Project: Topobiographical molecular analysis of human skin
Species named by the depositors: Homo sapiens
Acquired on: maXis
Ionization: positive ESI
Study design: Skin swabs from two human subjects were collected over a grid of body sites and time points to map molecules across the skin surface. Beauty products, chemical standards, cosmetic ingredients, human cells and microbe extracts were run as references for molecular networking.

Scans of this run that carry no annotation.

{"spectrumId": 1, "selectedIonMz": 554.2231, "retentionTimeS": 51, "ms2": [[201.0489,17],[247.0787,15],[250.9707,24],[268.9766,32],[359.0626,100],[360.0612,26],[361.0618,25],[367.2455,15],[412.0641,16],[511.3727,15]]}

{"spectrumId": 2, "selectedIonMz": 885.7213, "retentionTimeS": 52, "ms2": [[321.2096,34],[322.2165,24],[339.2238,65],[346.3734,14],[457.6991,16],[559.9396,16],[602.1329,14],[603.4671,100],[605.4762,17],[821.9138,17]]}

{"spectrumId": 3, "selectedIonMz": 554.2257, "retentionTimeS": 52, "ms2": [[181.2134,13],[236.9549,12],[250.9692,18],[268.9738,15],[343.0335,18],[359.0620,100],[360.0651,44],[361.0604,13],[401.1104,27],[402.1091,16]]}

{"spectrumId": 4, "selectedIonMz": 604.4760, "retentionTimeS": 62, "ms2": [[133.8340,17],[217.0437,16],[239.1675,16],[321.2126,100],[338.9803,16],[339.2224,65],[340.2280,27],[357.2313,24],[496.1590,17],[512.2231,17]]}

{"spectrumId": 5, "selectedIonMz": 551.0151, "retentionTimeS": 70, "ms2": [[321.2098,15],[331.3409,17],[343.0292,37],[359.0624,100],[362.0695,15],[408.3017,16],[410.2935,17],[438.0720,16],[537.1973,15],[537.2068,24]]}

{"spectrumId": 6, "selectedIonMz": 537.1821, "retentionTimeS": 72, "ms2": [[182.9633,11],[250.9643,16],[266.9977,17],[268.9784,15],[343.0319,35],[359.0621,100],[360.0641,41],[361.0542,16],[401.1061,39],[403.1336,11]]}

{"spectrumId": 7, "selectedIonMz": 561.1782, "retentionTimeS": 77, "ms2": [[265.2525,25],[283.2654,15],[348.8172,16],[358.0154,15],[421.0149,14],[501.2938,16],[533.4979,13],[545.5026,16],[559.1805,100],[561.1703,29]]}

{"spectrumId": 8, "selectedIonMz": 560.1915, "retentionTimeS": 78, "ms2": [[98.9840,68],[103.0519,100],[221.2335,74],[263.2322,79],[321.2383,85],[345.0569,82],[390.1962,83],[416.1480,76],[421.8070,83],[448.7309,67]]}

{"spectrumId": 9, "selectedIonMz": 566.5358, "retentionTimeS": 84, "ms2": [[149.1327,19],[265.2540,41],[266.2545,29],[283.2645,100],[284.2704,30],[329.2155,20],[337.1806,17],[529.5021,20],[547.5068,17],[550.5007,17]]}

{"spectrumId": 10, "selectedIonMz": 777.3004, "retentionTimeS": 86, "ms2": [[254.9605,34],[405.0095,38],[421.0419,64],[422.0498,33],[423.0312,36],[463.0838,62],[464.0907,28],[465.0862,40],[515.0876,100],[516.0845,38]]}

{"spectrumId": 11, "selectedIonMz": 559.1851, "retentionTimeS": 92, "ms2": [[164.1590,9],[211.1506,12],[252.9597,10],[272.9990,12],[360.0882,11],[361.0643,13],[380.2534,10],[403.1140,14],[445.1483,10],[559.1788,100]]}

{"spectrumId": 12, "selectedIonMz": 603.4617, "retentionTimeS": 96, "ms2": [[96.8918,12],[187.9116,13],[211.9664,13],[321.2119,66],[322.2117,16],[339.2220,100],[340.2215,23],[343.2305,12],[357.2330,19],[603.4700,13]]}

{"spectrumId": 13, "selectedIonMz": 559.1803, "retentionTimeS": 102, "ms2": [[204.2313,12],[345.0237,13],[346.0108,11],[359.0736,13],[361.0579,19],[362.0557,14],[440.0767,13],[467.3406,11],[516.1379,12],[559.1824,100]]}

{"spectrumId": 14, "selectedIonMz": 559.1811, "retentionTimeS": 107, "ms2": [[173.0816,12],[195.0285,9],[275.0931,10],[345.0273,27],[361.0610,29],[535.7797,9],[539.1913,21],[540.1940,13],[552.6962,11],[559.1799,100]]}

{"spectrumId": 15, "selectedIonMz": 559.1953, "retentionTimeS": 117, "ms2": [[97.1092,68],[211.0292,52],[275.1426,69],[284.2633,50],[307.3462,61],[361.0611,51],[362.0535,51],[500.1900,100],[535.3049,55],[539.2055,50]]}

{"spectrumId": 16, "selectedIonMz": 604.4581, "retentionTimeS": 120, "ms2": [[260.7373,27],[321.2116,100],[322.2158,45],[327.2516,21],[339.2182,88],[358.2450,24],[443.3566,22],[452.3659,23],[491.2976,22],[542.1651,21]]}

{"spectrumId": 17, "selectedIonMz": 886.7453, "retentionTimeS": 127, "ms2": [[321.2091,100],[322.2096,36],[339.2187,54],[340.2292,18],[354.1870,19],[357.2325,17],[603.4681,98],[604.4673,78],[605.1237,19],[605.4695,27]]}

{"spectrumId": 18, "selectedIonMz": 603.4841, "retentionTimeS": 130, "ms2": [[151.0797,16],[161.9824,19],[321.2105,100],[321.3631,18],[322.2222,23],[339.2184,94],[357.2312,37],[490.4955,16],[520.3671,16],[595.9796,18]]}

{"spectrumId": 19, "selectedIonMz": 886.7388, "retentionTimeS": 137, "ms2": [[321.2081,98],[322.2174,20],[339.2216,81],[357.2256,23],[462.7768,16],[603.4630,100],[604.4733,53],[605.4752,26],[739.4218,19],[886.7356,16]]}

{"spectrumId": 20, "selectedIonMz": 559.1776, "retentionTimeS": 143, "ms2": [[247.0787,14],[274.1372,14],[281.0498,15],[281.1365,14],[407.8905,17],[513.3717,18],[513.9352,20],[539.2375,16],[556.2229,14],[559.1801,100]]}

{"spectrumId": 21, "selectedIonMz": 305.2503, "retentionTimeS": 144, "ms2": [[113.0621,83],[205.1220,64],[239.0845,92],[256.1648,100],[266.0634,66],[266.2095,81],[283.1310,69],[285.2737,72],[295.2084,91],[298.9382,73]]}

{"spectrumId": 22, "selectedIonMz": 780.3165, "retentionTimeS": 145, "ms2": [[405.0111,52],[421.0420,100],[422.0409,51],[439.0488,25],[463.0858,51],[464.0900,72],[465.0854,29],[515.0837,71],[516.0822,42],[518.0794,32]]}

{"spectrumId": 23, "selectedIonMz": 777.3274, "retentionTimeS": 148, "ms2": [[152.0649,34],[165.0759,31],[387.0005,28],[405.0116,43],[421.0393,59],[463.0900,50],[464.0858,48],[494.3150,39],[515.0821,100],[516.0802,34]]}

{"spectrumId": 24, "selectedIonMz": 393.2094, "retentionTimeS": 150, "ms2": [[149.0259,13],[190.0580,15],[247.0443,13],[330.2195,17],[336.1737,21],[337.1773,13],[339.2147,13],[353.1322,16],[355.2321,13],[393.2130,100]]}

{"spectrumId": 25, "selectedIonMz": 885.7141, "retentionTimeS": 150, "ms2": [[321.2104,64],[322.2159,51],[337.2017,16],[339.2195,70],[357.2387,15],[427.9774,14],[603.4658,100],[604.4663,38],[605.4730,21],[732.0361,15]]}

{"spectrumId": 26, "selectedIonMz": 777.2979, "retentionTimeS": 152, "ms2": [[405.0103,71],[406.0121,50],[421.0419,97],[422.0397,26],[463.0904,100],[493.3213,45],[495.3886,27],[505.1371,34],[515.0807,64],[517.0762,25]]}

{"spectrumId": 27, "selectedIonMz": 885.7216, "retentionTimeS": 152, "ms2": [[115.0417,10],[321.2109,100],[322.2141,17],[339.2203,66],[340.2195,14],[341.1921,10],[357.2357,9],[540.1570,9],[603.4663,90],[604.4758,26]]}

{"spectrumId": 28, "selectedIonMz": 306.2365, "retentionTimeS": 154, "ms2": [[247.8891,72],[263.9104,66],[265.1396,66],[265.9077,84],[266.2646,85],[268.1080,67],[274.9743,78],[283.1645,69],[283.9248,72],[285.1695,100]]}

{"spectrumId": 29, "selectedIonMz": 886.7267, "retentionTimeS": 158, "ms2": [[247.7419,13],[321.2090,33],[323.2159,17],[339.2200,100],[340.2208,21],[449.6963,14],[603.4656,79],[604.4710,36],[605.4822,26],[886.7246,15]]}

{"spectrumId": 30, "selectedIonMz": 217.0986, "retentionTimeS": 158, "ms2": [[156.9666,53],[172.0496,67],[181.0930,61],[182.9714,63],[185.0489,96],[185.1084,78],[191.0134,60],[198.0567,55],[208.1010,56],[215.0910,100]]}

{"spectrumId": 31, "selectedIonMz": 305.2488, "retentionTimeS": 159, "ms2": [[163.0549,10],[212.0765,9],[215.7943,9],[226.2554,10],[277.3376,11],[279.6910,10],[289.1634,9],[289.9792,10],[297.0738,11],[305.2443,100]]}

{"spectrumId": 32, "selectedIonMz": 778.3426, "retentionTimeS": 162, "ms2": [[405.0123,59],[406.0124,36],[407.0094,47],[421.0424,100],[422.0437,71],[439.0543,42],[463.0843,73],[493.3184,34],[505.1347,42],[515.0826,70]]}

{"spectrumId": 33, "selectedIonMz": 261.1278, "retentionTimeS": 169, "ms2": [[133.0390,94],[183.1759,96],[195.0701,65],[211.1448,84],[217.0086,100],[219.0644,99],[223.1012,45],[259.1215,87]]}

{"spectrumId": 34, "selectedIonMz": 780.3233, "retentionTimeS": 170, "ms2": [[405.0097,79],[406.0120,36],[421.0432,100],[422.0443,40],[463.0874,54],[464.0921,53],[465.0933,44],[505.1386,53],[515.0806,57],[516.0791,37]]}

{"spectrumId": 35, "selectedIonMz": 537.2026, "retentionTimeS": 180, "ms2": [[251.9634,15],[268.9816,22],[319.8104,15],[343.0333,49],[359.0639,100],[360.0643,43],[361.0548,49],[401.1095,38],[403.1162,17],[443.1530,14]]}

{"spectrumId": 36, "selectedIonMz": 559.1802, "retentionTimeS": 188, "ms2": [[171.0701,10],[275.0997,10],[294.0783,11],[303.2350,11],[339.2330,10],[361.0612,14],[362.0687,10],[395.8942,10],[480.9875,10],[559.1825,100]]}

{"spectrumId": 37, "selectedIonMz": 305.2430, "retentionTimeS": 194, "ms2": [[111.8409,79],[202.8947,83],[227.0928,86],[229.0313,100],[237.8743,83],[237.9388,89],[273.0516,79],[278.6907,82],[291.0437,82],[303.1346,78]]}

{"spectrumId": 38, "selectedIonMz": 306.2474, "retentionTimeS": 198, "ms2": [[175.0629,26],[211.1535,26],[227.0639,26],[253.0261,27],[281.9208,29],[283.7070,30],[288.0741,29],[297.0773,26],[304.1139,28],[306.2493,100]]}

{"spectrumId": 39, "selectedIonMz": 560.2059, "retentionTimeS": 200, "ms2": [[277.0992,100],[281.0732,74],[316.9358,62],[330.7149,66],[335.1825,66],[381.0917,65],[431.2755,66],[523.3205,62],[532.2858,67],[558.6623,76]]}

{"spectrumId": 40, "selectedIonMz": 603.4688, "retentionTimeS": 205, "ms2": [[177.0924,17],[239.0507,20],[321.2091,77],[322.2152,40],[339.2209,100],[340.2229,34],[357.2272,23],[385.2498,19],[560.1232,18],[603.4604,46]]}

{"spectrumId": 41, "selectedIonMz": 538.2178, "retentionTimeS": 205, "ms2": [[198.0567,18],[268.8576,22],[283.0240,17],[339.0755,17],[343.0367,20],[358.1584,18],[359.0629,100],[360.0619,56],[361.0627,18],[363.0420,17]]}

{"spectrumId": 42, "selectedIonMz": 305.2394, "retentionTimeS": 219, "ms2": [[107.9215,94],[113.0611,66],[133.0872,76],[215.0995,80],[261.9044,72],[266.1543,66],[271.1663,70],[277.1190,74],[282.8901,90],[303.1404,100]]}

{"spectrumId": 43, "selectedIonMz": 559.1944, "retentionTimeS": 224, "ms2": [[83.9779,96],[177.1110,77],[284.1259,74],[312.0857,84],[357.2405,79],[359.2056,80],[385.8513,80],[446.1939,97],[519.0114,81],[547.3040,100]]}

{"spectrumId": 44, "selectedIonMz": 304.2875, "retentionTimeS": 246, "ms2": [[125.9643,71],[140.8943,74],[141.1305,61],[210.0855,72],[223.0893,70],[231.0525,68],[256.2685,100],[270.0559,64],[272.0206,67],[279.9846,72]]}

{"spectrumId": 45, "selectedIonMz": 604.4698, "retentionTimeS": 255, "ms2": [[145.9174,13],[200.9362,10],[238.7617,11],[321.2107,70],[322.2079,16],[339.2213,100],[340.2231,38],[341.2229,12],[343.2158,14],[357.2238,14]]}

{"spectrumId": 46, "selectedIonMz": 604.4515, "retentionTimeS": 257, "ms2": [[145.8213,15],[165.1263,19],[221.1389,17],[321.2111,100],[322.2165,45],[339.2190,82],[357.2306,29],[437.1963,24],[459.2110,16],[566.3352,16]]}

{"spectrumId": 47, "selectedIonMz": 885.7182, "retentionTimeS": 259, "ms2": [[321.2114,47],[322.2144,17],[339.2216,65],[340.2196,21],[357.2311,18],[603.4667,100],[604.4693,34],[605.4813,36],[847.9424,14],[850.4463,17]]}

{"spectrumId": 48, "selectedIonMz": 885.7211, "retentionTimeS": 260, "ms2": [[234.1861,12],[319.1989,14],[321.2111,100],[339.2243,59],[357.2326,20],[515.6276,13],[603.4642,100],[604.4645,23],[605.4799,18],[885.7262,13]]}

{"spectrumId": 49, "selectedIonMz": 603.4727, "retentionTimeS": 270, "ms2": [[321.2111,99],[322.2135,34],[339.1671,22],[339.2227,100],[340.2226,20],[352.8685,21],[363.0496,22],[438.1803,20],[578.3500,21],[586.5295,20]]}

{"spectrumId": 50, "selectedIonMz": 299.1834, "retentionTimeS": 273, "ms2": [[93.9774,4],[127.1121,4],[148.1240,4],[163.1489,4],[184.2381,4],[195.1035,4],[240.2309,7],[263.1968,4],[283.1800,5],[299.1838,100]]}

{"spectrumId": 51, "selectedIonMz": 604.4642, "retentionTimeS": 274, "ms2": [[253.1274,20],[317.7862,20],[321.2092,68],[322.2134,40],[339.2205,100],[340.2287,28],[357.2330,46],[437.2074,30],[588.1877,20],[604.4667,39]]}

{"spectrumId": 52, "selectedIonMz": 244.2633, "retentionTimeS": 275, "ms2": [[99.0929,6],[149.1327,5],[159.1019,6],[180.9538,5],[182.1174,5],[201.9807,6],[209.8175,6],[226.0748,8],[227.1035,6],[244.2636,100]]}

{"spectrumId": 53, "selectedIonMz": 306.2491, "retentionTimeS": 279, "ms2": [[104.0760,17],[106.8868,17],[123.0813,16],[217.1141,16],[222.9438,17],[256.2657,27],[267.1514,18],[283.1679,17],[304.2843,100],[306.2490,23]]}

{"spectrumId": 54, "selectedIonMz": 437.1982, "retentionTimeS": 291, "ms2": [[141.9635,9],[186.8308,8],[257.0091,9],[357.2255,8],[372.7011,10],[378.1813,16],[380.2512,9],[416.2171,8],[435.3911,8],[437.1943,100]]}

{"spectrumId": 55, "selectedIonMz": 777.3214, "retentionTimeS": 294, "ms2": [[153.0717,41],[405.0111,100],[421.0412,79],[422.0432,61],[439.0567,36],[463.0891,97],[464.0889,58],[515.0839,92],[516.0839,41],[517.0825,38]]}

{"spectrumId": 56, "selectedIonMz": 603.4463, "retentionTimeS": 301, "ms2": [[296.0497,15],[315.6977,16],[321.2085,88],[322.2145,32],[339.2224,100],[357.2300,31],[401.0279,20],[518.2097,16],[566.3116,15],[601.4691,14]]}

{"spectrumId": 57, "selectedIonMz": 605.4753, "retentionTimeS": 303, "ms2": [[297.2796,12],[321.2093,49],[322.2119,48],[339.2227,100],[340.2265,17],[344.0675,13],[437.1933,41],[465.7339,17],[545.3701,13],[603.4645,53]]}

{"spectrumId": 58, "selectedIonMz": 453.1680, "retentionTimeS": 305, "ms2": [[172.9927,9],[239.1707,10],[246.8412,11],[254.1854,9],[277.0529,9],[285.2789,15],[307.0186,9],[363.9977,10],[394.0562,11],[453.1704,100]]}

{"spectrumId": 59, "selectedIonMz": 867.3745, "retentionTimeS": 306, "ms2": [[391.0966,10],[453.1678,100],[454.1650,23],[455.1663,14],[545.6906,11],[587.4162,9],[809.3207,11],[834.4666,10],[848.0930,13],[857.1240,10]]}

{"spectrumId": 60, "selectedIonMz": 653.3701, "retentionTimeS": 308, "ms2": [[205.1106,17],[205.8804,17],[343.0195,17],[394.1588,20],[410.2090,18],[436.1509,18],[437.1926,100],[438.1990,25],[439.2076,23],[610.5129,18]]}
